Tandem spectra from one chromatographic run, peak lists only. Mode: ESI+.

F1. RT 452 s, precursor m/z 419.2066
m/z | intensità
81.070 | 22.8
95.086 | 27.0
107.085 | 31.6
109.065 | 28.4
109.101 | 24.0
119.086 | 32.3
121.101 | 32.0
123.080 | 28.0
133.101 | 25.7
135.080 | 31.8
145.101 | 24.7
147.080 | 22.4
149.096 | 26.6
159.117 | 28.0
161.096 | 24.5
171.117 | 22.6
173.096 | 34.4
175.112 | 23.4
187.111 | 26.0
189.091 | 25.6
201.127 | 22.3
295.169 | 22.9
309.185 | 25.4
313.180 | 32.7
327.195 | 21.9
337.180 | 25.0
341.175 | 28.1
355.153 | 23.4
355.191 | 56.2
359.185 | 24.5
373.201 | 39.4
383.184 | 36.7
401.156 | 31.2
401.197 | 73.5
402.199 | 23.5
419.210 | 100.0

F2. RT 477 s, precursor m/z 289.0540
m/z | intensità
81.070 | 9.2
93.070 | 8.6
95.086 | 8.1
107.085 | 8.5
111.080 | 16.6
119.086 | 11.4
121.101 | 6.4
135.080 | 6.8
137.097 | 6.7
140.026 | 7.2
145.101 | 6.5
157.101 | 7.3
159.117 | 8.2
173.096 | 7.8
183.116 | 6.4
185.132 | 8.6
187.111 | 6.4
195.029 | 16.3
197.132 | 6.4
201.127 | 7.3
211.112 | 7.8
215.106 | 7.4
221.154 | 13.3
225.127 | 7.2
229.123 | 13.7
229.158 | 6.5
231.138 | 10.2
243.101 | 11.2
243.138 | 15.8
243.173 | 6.4
245.128 | 11.0
261.112 | 10.3
271.097 | 7.6
271.133 | 18.0
271.169 | 10.9
289.054 | 100.0

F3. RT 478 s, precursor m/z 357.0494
m/z | intensità
91.057 | 100.0
114.073 | 5.8
311.165 | 5.4
324.987 | 12.4
329.125 | 21.7
339.122 | 4.9
339.159 | 9.2
341.017 | 4.5
342.997 | 29.2

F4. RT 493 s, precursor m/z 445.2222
m/z | intensità
81.070 | 21.2
93.070 | 22.7
95.086 | 28.6
97.065 | 22.2
105.070 | 24.2
107.085 | 37.7
109.065 | 24.9
109.101 | 24.4
119.086 | 30.3
121.101 | 29.3
123.080 | 30.7
133.101 | 26.3
135.081 | 28.1
145.101 | 24.4
147.117 | 20.7
149.096 | 25.6
151.075 | 21.5
157.101 | 21.7
159.117 | 24.0
161.096 | 29.1
173.096 | 29.7
173.133 | 21.5
175.111 | 20.5
177.091 | 21.4
187.112 | 21.5
189.126 | 20.6
199.112 | 20.7
203.107 | 24.2
339.196 | 20.9
363.196 | 20.9
367.190 | 20.4
381.206 | 31.1
399.220 | 25.1
409.197 | 31.9
427.211 | 63.4
445.226 | 100.0

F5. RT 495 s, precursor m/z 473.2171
m/z | intensità
81.070 | 51.5
95.086 | 80.2
105.070 | 58.7
107.086 | 100.0
109.065 | 70.7
109.101 | 70.8
119.085 | 87.9
121.065 | 58.0
121.101 | 69.7
123.080 | 67.2
133.101 | 92.4
135.080 | 55.9
145.101 | 57.8
147.117 | 53.5
149.096 | 82.7
151.076 | 53.0
157.101 | 64.1
159.117 | 77.9
161.096 | 72.0
163.112 | 65.1
173.096 | 68.6
173.132 | 52.4
175.112 | 71.7
177.091 | 52.0
187.112 | 56.2
189.092 | 56.4
189.127 | 53.8
211.111 | 58.4
253.122 | 57.6
279.138 | 65.6
325.144 | 58.3
349.180 | 61.2
367.191 | 88.0
395.183 | 71.8
455.191 | 69.5
455.255 | 99.9

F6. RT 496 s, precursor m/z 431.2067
m/z | intensità
93.070 | 22.0
95.086 | 23.0
105.070 | 18.7
107.086 | 30.5
109.065 | 22.3
109.101 | 19.4
119.086 | 31.7
121.101 | 25.4
123.080 | 29.5
133.101 | 27.4
135.080 | 20.6
137.096 | 19.1
145.101 | 28.6
147.117 | 18.7
149.096 | 27.4
151.076 | 21.9
157.101 | 19.8
159.117 | 21.5
161.096 | 20.6
173.096 | 23.6
175.112 | 25.4
177.091 | 22.4
187.111 | 20.8
189.127 | 18.2
191.107 | 18.5
325.179 | 21.4
339.196 | 18.9
367.190 | 27.4
367.230 | 22.6
385.197 | 29.4
385.245 | 19.8
395.180 | 21.5
395.228 | 28.7
413.187 | 45.1
413.233 | 49.9
431.203 | 100.0

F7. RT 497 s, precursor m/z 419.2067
m/z | intensità
81.070 | 20.0
93.070 | 19.8
95.086 | 28.8
105.070 | 19.0
107.085 | 30.1
109.065 | 19.1
109.101 | 19.9
111.081 | 24.4
119.085 | 29.7
121.101 | 31.7
123.080 | 27.1
133.101 | 30.0
135.080 | 26.0
135.117 | 21.6
145.101 | 23.1
149.096 | 23.7
157.101 | 22.4
159.117 | 30.4
173.096 | 23.6
173.133 | 20.9
175.111 | 20.7
187.112 | 20.3
189.091 | 18.8
199.112 | 20.0
201.127 | 19.3
313.180 | 23.0
337.180 | 20.5
341.175 | 18.6
355.190 | 23.9
373.199 | 30.5
383.179 | 26.0
383.227 | 21.1
401.192 | 53.5
401.234 | 24.2
402.196 | 52.8
419.203 | 100.0

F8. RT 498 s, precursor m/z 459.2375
m/z | intensità
81.070 | 27.7
93.070 | 31.3
95.086 | 44.8
105.070 | 22.6
107.086 | 52.4
109.065 | 26.1
109.101 | 32.9
119.086 | 39.2
121.101 | 29.5
123.080 | 40.6
133.101 | 76.3
135.080 | 31.3
137.096 | 27.0
145.101 | 37.3
147.117 | 23.8
149.096 | 30.6
159.117 | 28.5
161.096 | 37.7
173.096 | 22.9
175.112 | 29.3
185.132 | 24.4
187.112 | 30.1
189.091 | 28.5
189.127 | 26.2
191.107 | 23.4
199.112 | 26.6
215.107 | 24.6
217.122 | 23.3
229.122 | 22.9
285.185 | 100.0
367.190 | 23.1
395.224 | 36.6
413.238 | 24.1
423.213 | 27.1
441.184 | 25.3
441.229 | 38.1

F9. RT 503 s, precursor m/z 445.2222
m/z | intensità
81.070 | 25.5
93.070 | 23.0
95.085 | 29.7
105.070 | 21.6
107.086 | 25.8
109.065 | 27.2
109.101 | 22.8
119.086 | 29.9
121.065 | 20.6
121.101 | 29.8
123.080 | 28.9
133.101 | 27.0
135.081 | 23.3
137.096 | 20.8
145.101 | 25.6
147.080 | 25.4
147.117 | 26.8
149.096 | 30.2
157.102 | 24.0
159.117 | 28.1
161.096 | 29.7
161.133 | 19.8
163.112 | 20.9
173.097 | 25.3
173.132 | 23.6
175.112 | 27.3
187.112 | 28.9
191.107 | 21.3
203.105 | 20.7
363.195 | 19.9
381.206 | 34.5
399.219 | 35.0
409.199 | 22.2
427.210 | 56.1
427.254 | 21.0
445.225 | 100.0

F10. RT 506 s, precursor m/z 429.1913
m/z | intensità
81.070 | 43.1
93.070 | 47.4
95.086 | 57.5
105.070 | 43.9
107.086 | 66.2
109.065 | 51.7
109.101 | 49.7
119.086 | 57.9
121.065 | 41.8
121.101 | 53.9
123.080 | 46.0
133.101 | 58.4
135.080 | 59.3
145.101 | 56.2
147.117 | 44.5
149.096 | 54.9
151.076 | 38.5
157.101 | 44.8
159.117 | 52.2
161.096 | 54.3
163.112 | 41.8
171.117 | 36.8
173.096 | 47.1
173.132 | 39.2
175.112 | 54.4
177.091 | 44.6
187.112 | 41.3
191.107 | 37.5
325.179 | 36.4
339.196 | 40.5
367.188 | 46.4
367.231 | 47.2
385.198 | 41.3
395.227 | 64.0
413.189 | 100.0
413.234 | 81.3

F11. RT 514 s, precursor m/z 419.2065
m/z | intensità
81.070 | 44.6
93.070 | 41.0
95.086 | 57.1
105.070 | 34.6
107.085 | 58.3
109.065 | 37.8
109.101 | 45.3
119.086 | 51.0
121.101 | 55.4
123.080 | 43.0
133.101 | 51.9
135.080 | 35.2
137.096 | 32.3
145.101 | 44.1
149.096 | 40.5
151.076 | 31.8
157.101 | 34.1
159.117 | 43.6
161.096 | 39.7
163.112 | 35.3
171.117 | 39.2
173.096 | 40.0
175.112 | 33.2
187.111 | 40.0
217.123 | 35.5
313.180 | 32.2
355.190 | 42.1
355.226 | 31.4
373.201 | 38.8
383.181 | 47.3
383.228 | 33.7
384.188 | 33.2
401.191 | 64.2
401.241 | 43.4
402.195 | 36.7
419.203 | 100.0

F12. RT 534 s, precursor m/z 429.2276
m/z | intensità
81.070 | 19.4
93.070 | 20.7
95.085 | 33.7
105.070 | 20.2
107.085 | 33.4
109.065 | 24.0
109.101 | 26.9
119.086 | 30.8
121.101 | 27.2
123.081 | 27.5
133.101 | 26.7
135.081 | 25.9
135.117 | 20.0
137.096 | 19.2
145.101 | 27.4
147.117 | 21.4
149.096 | 21.2
157.101 | 29.1
159.117 | 21.5
161.096 | 21.9
163.112 | 21.2
173.096 | 21.0
173.132 | 20.6
175.112 | 25.4
187.112 | 19.3
189.127 | 21.0
199.112 | 21.2
213.127 | 18.9
215.108 | 18.6
237.129 | 19.8
351.159 | 18.7
365.212 | 30.9
383.222 | 31.3
393.205 | 25.4
411.218 | 61.1
429.233 | 100.0

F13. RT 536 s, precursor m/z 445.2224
m/z | intensità
81.070 | 26.1
93.070 | 32.2
95.085 | 34.4
97.065 | 26.4
105.070 | 28.1
107.086 | 47.0
109.065 | 35.0
109.101 | 34.1
119.085 | 39.1
121.065 | 26.3
121.101 | 41.4
123.081 | 37.1
131.085 | 24.8
133.101 | 41.5
135.081 | 30.9
137.096 | 25.3
145.101 | 39.8
147.117 | 26.3
149.096 | 39.4
157.101 | 32.4
159.117 | 35.2
161.096 | 36.3
163.075 | 23.5
171.117 | 24.6
173.096 | 30.7
173.133 | 31.6
175.112 | 33.5
187.112 | 29.2
215.144 | 23.6
381.203 | 26.9
399.215 | 26.5
409.200 | 25.1
409.246 | 35.2
427.203 | 55.6
427.262 | 32.0
445.217 | 100.0

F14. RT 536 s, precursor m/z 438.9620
m/z | intensità
207.092 | 4.8
240.954 | 11.5
352.964 | 5.9
369.942 | 28.4
371.938 | 100.0
398.949 | 11.7
418.955 | 55.2
438.961 | 11.6

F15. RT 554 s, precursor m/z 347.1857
m/z | intensità
81.070 | 23.0
93.070 | 23.3
95.086 | 33.7
105.070 | 21.5
107.086 | 28.6
109.101 | 26.8
119.086 | 26.9
121.101 | 28.5
123.081 | 19.2
133.101 | 22.9
135.080 | 22.3
143.085 | 20.7
145.101 | 20.0
149.096 | 19.1
157.101 | 20.4
159.117 | 27.3
161.096 | 25.1
171.116 | 25.9
173.096 | 19.1
173.132 | 33.6
183.101 | 20.0
185.096 | 20.0
199.112 | 20.8
241.159 | 24.9
269.154 | 28.2
269.190 | 29.5
273.185 | 22.0
283.169 | 33.0
287.164 | 46.9
297.185 | 21.9
301.180 | 35.2
311.164 | 21.9
315.196 | 22.5
329.174 | 48.2
329.212 | 37.2
347.183 | 100.0

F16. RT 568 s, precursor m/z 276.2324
m/z | intensità
79.054 | 25.8
81.070 | 45.5
91.054 | 24.0
93.070 | 63.4
95.086 | 35.1
105.070 | 31.5
107.086 | 45.2
109.101 | 19.3
119.086 | 48.4
121.101 | 48.8
123.117 | 13.9
131.085 | 17.3
133.101 | 44.9
135.117 | 57.8
143.085 | 10.1
145.101 | 16.3
147.117 | 51.4
149.132 | 51.1
157.101 | 15.1
159.117 | 23.4
161.132 | 80.5
163.112 | 11.5
163.148 | 22.7
171.117 | 28.6
173.132 | 16.7
175.148 | 75.5
177.127 | 10.5
185.133 | 19.9
189.127 | 11.0
199.148 | 14.9
217.195 | 35.5
231.211 | 16.5
241.195 | 52.1
258.128 | 42.9
259.206 | 100.0
276.234 | 67.3

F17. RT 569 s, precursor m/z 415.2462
m/z | intensità
81.070 | 27.3
83.086 | 21.9
93.070 | 33.3
95.086 | 44.8
105.070 | 24.2
107.086 | 39.4
109.065 | 25.8
109.101 | 30.6
117.055 | 25.4
119.085 | 38.6
121.101 | 39.9
123.080 | 24.1
125.000 | 28.3
131.086 | 21.2
133.101 | 31.6
135.117 | 20.7
137.096 | 20.5
145.101 | 34.5
147.117 | 25.7
159.117 | 22.8
161.096 | 22.8
171.117 | 27.8
173.096 | 21.5
175.112 | 24.4
185.132 | 28.8
187.111 | 21.2
199.073 | 55.5
351.232 | 26.2
355.191 | 25.2
369.204 | 26.0
369.246 | 22.2
379.185 | 25.5
379.231 | 31.6
397.199 | 48.1
397.239 | 53.2
415.249 | 100.0

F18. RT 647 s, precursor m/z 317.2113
m/z | intensità
81.070 | 18.0
93.070 | 22.3
95.086 | 25.1
105.070 | 20.2
107.086 | 19.5
109.101 | 21.7
111.080 | 14.9
119.085 | 17.1
121.101 | 19.8
123.080 | 10.7
131.086 | 10.2
133.101 | 18.2
135.117 | 10.4
139.075 | 21.5
145.101 | 21.7
147.116 | 16.2
159.116 | 15.9
161.132 | 12.2
163.112 | 10.6
171.116 | 11.6
173.133 | 14.1
177.091 | 10.4
179.069 | 13.6
187.148 | 11.0
197.132 | 14.7
201.127 | 11.4
205.086 | 11.1
215.143 | 21.5
232.109 | 98.3
243.138 | 13.5
257.190 | 23.0
261.148 | 83.1
271.205 | 14.0
285.185 | 29.1
299.200 | 34.3
317.215 | 100.0

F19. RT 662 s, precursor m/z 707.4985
m/z | intensità
91.057 | 4.3
327.078 | 10.3
328.082 | 6.1
383.141 | 19.4
384.144 | 19.6
439.203 | 34.1
440.206 | 44.2
495.266 | 48.1
496.269 | 100.0
551.328 | 17.6
552.331 | 57.9
607.391 | 9.7
608.394 | 60.6
664.457 | 48.3

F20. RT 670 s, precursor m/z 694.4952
m/z | intensità
327.078 | 12.2
383.141 | 28.7
439.204 | 59.1
495.266 | 100.0
551.328 | 45.7
607.391 | 46.5
663.454 | 34.9

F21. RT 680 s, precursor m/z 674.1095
m/z | intensità
91.057 | 27.2
149.045 | 17.3
167.055 | 58.9
223.064 | 100.0
225.043 | 91.3
227.022 | 16.8
239.095 | 7.2
299.061 | 5.8
417.015 | 11.9
418.995 | 28.9
460.951 | 7.4
478.961 | 5.5
534.970 | 73.8
552.980 | 21.8
623.041 | 25.5

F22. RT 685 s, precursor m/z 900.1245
m/z | intensità
75.026 | 4.6
91.057 | 100.0
93.036 | 5.8
114.074 | 6.3
149.045 | 19.1
167.055 | 49.9
223.064 | 7.1
225.042 | 15.6
239.094 | 14.4
285.009 | 5.3
299.062 | 23.3
344.977 | 31.5
355.071 | 4.1
359.029 | 16.7
400.987 | 4.1
415.038 | 9.7
418.994 | 21.1
460.951 | 14.7
475.002 | 4.8
478.961 | 12.5
534.972 | 13.2
552.979 | 5.4
594.935 | 6.7
608.989 | 10.8
654.902 | 11.0
668.950 | 11.9
728.924 | 6.6
742.976 | 21.0
746.921 | 4.5
816.993 | 8.0

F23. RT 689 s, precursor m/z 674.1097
m/z | intensità
91.057 | 41.9
149.045 | 23.8
167.055 | 87.2
223.064 | 9.9
225.043 | 13.5
239.094 | 9.8
299.062 | 8.8
418.995 | 23.6
460.951 | 11.1
478.963 | 9.1
518.937 | 4.5
534.970 | 100.0
549.025 | 4.6
552.980 | 31.9
623.040 | 32.1

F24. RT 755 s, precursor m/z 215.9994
m/z | intensità
87.977 | 100.0
173.988 | 60.2
175.097 | 4.0

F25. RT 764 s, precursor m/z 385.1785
m/z | intensità
324.326 | 97.0
385.178 | 100.0

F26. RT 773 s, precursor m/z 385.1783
m/z | intensità
148.995 | 4.0
193.903 | 3.0
324.326 | 73.4
328.671 | 3.4
385.178 | 100.0

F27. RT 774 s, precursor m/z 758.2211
m/z | intensità
91.057 | 37.2
149.045 | 15.7
167.055 | 37.3
221.084 | 7.2
225.043 | 19.3
239.095 | 26.3
281.051 | 10.1
283.030 | 5.2
285.009 | 9.8
299.061 | 100.0
342.997 | 4.1
344.976 | 16.1
355.070 | 12.7
359.028 | 37.7
415.036 | 12.8
429.088 | 12.1
503.107 | 6.5

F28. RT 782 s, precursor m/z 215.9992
m/z | intensità
87.977 | 100.0
173.988 | 63.1

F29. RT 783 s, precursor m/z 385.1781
m/z | intensità
324.326 | 93.5
385.178 | 100.0

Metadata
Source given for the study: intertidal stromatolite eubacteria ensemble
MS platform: Q Exactive
Method: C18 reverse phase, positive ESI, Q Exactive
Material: pool water (dissolved organic matter)
Setting: stromatolite barrage pool
Site: S1
Title: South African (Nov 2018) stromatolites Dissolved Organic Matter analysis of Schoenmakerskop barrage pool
